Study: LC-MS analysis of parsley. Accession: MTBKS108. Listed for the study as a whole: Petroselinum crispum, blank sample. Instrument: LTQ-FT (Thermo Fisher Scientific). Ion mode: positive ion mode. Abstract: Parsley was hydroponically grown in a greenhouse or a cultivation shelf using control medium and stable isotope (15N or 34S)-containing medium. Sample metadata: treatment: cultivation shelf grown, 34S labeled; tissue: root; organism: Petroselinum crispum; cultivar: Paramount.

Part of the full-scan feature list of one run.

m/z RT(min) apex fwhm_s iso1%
677.620 47.39 2.4e4 12 60
663.143 47.39 1.7e4 10 67
581.171 47.42 5.6e4 12 27
339.094 47.42 1.9e4 15 -
656.163 47.49 4.5e4 8 -
661.267 47.49 3.1e4 8 -
646.221 47.52 4.9e4 17 -
661.280 47.52 3.7e4 15 -
1301.251 47.52 3.2e4 26 -
647.189 47.52 1.9e4 22 -
657.207 47.52 1.7e4 11 -
646.196 47.56 9.5e4 36 -
357.665 47.56 7.3e4 13 23
641.328 47.56 4.6e4 11 -
661.302 47.56 4.4e4 22 -
714.328 47.56 2.3e4 11 -
130.315 47.60 1.0e5 22 -
217.504 47.60 9.6e4 12 -
118.837 47.60 8.9e4 7 -
130.355 47.60 8.3e4 9 -
130.114 47.60 5.8e4 7 -
130.436 47.60 4.0e4 24 -
324.831 47.60 2.6e4 14 -
216.947 47.64 1.1e5 9 57
216.833 47.64 6.8e4 12 -
650.959 47.64 5.0e4 18 -
641.289 47.64 4.7e4 16 -
1303.196 47.64 2.6e4 30 -
260.505 47.64 1.9e4 26 -
433.559 47.64 1.6e4 26 -
130.395 47.68 9.2e4 17 -
651.087 47.68 6.1e4 28 -
651.081 47.68 4.8e4 26 -
661.327 47.68 4.5e4 20 -
654.313 47.68 3.9e4 32 -
326.331 47.68 3.5e4 7 58
519.118 47.68 3.5e4 38 -
648.027 47.68 3.4e4 30 -
661.367 47.68 2.8e4 23 -
613.838 47.68 2.8e4 23 -
581.531 47.68 2.6e4 30 -
552.455 47.68 2.3e4 32 -
614.737 47.68 2.3e4 32 -
747.085 47.68 2.0e4 34 -
1307.228 47.68 1.9e4 26 -
650.974 47.68 1.9e4 26 117
673.218 47.68 1.8e4 34 -
612.644 47.68 1.8e4 34 -
560.320 47.68 1.7e4 36 -
187.060 47.72 1.0e5 14 -
646.174 47.72 9.4e4 22 -
118.871 47.72 9.4e4 9 -
217.615 47.72 8.8e4 15 -
186.977 47.72 8.4e4 15 -
652.200 47.72 8.3e4 11 35
118.771 47.72 7.5e4 11 -
360.194 47.72 7.5e4 12 -
297.042 47.72 7.4e4 9 -
296.797 47.72 6.7e4 9 -
187.143 47.72 6.7e4 12 36
360.555 47.72 6.7e4 12 -
108.557 47.72 6.6e4 12 -
118.904 47.72 6.5e4 12 -
108.558 47.72 6.5e4 15 -
118.938 47.72 5.6e4 12 -
440.108 47.72 5.5e4 15 -
130.035 47.72 5.3e4 12 -
360.501 47.72 5.3e4 21 -
108.501 47.72 5.2e4 19 -
297.251 47.72 5.1e4 19 -
216.502 47.72 5.1e4 14 -
187.309 47.72 5.1e4 12 -
108.501 47.72 4.7e4 15 -
100.521 47.72 4.7e4 7 -
360.863 47.72 4.7e4 21 -
297.005 47.72 4.6e4 21 -
100.497 47.72 4.4e4 12 -
649.133 47.72 4.4e4 15 -
187.226 47.72 4.4e4 17 -
118.704 47.72 4.4e4 12 -
657.224 47.72 4.4e4 18 -
118.971 47.72 3.8e4 12 -
145.316 47.72 3.7e4 17 -
100.521 47.72 3.7e4 14 -
186.895 47.72 3.6e4 14 -
649.176 47.72 3.6e4 22 -
433.322 47.72 3.6e4 26 -
100.473 47.72 3.5e4 14 -
296.960 47.72 3.4e4 12 43
360.435 47.72 3.4e4 17 -
162.605 47.72 3.4e4 17 32
100.223 47.72 3.4e4 19 -
118.470 47.72 3.4e4 19 -
360.314 47.72 3.3e4 12 -
119.005 47.72 3.3e4 17 -
296.878 47.72 3.3e4 17 44
186.812 47.72 3.0e4 17 -
433.212 47.72 2.7e4 26 -
260.150 47.72 2.7e4 26 -
649.195 47.72 2.7e4 11 -
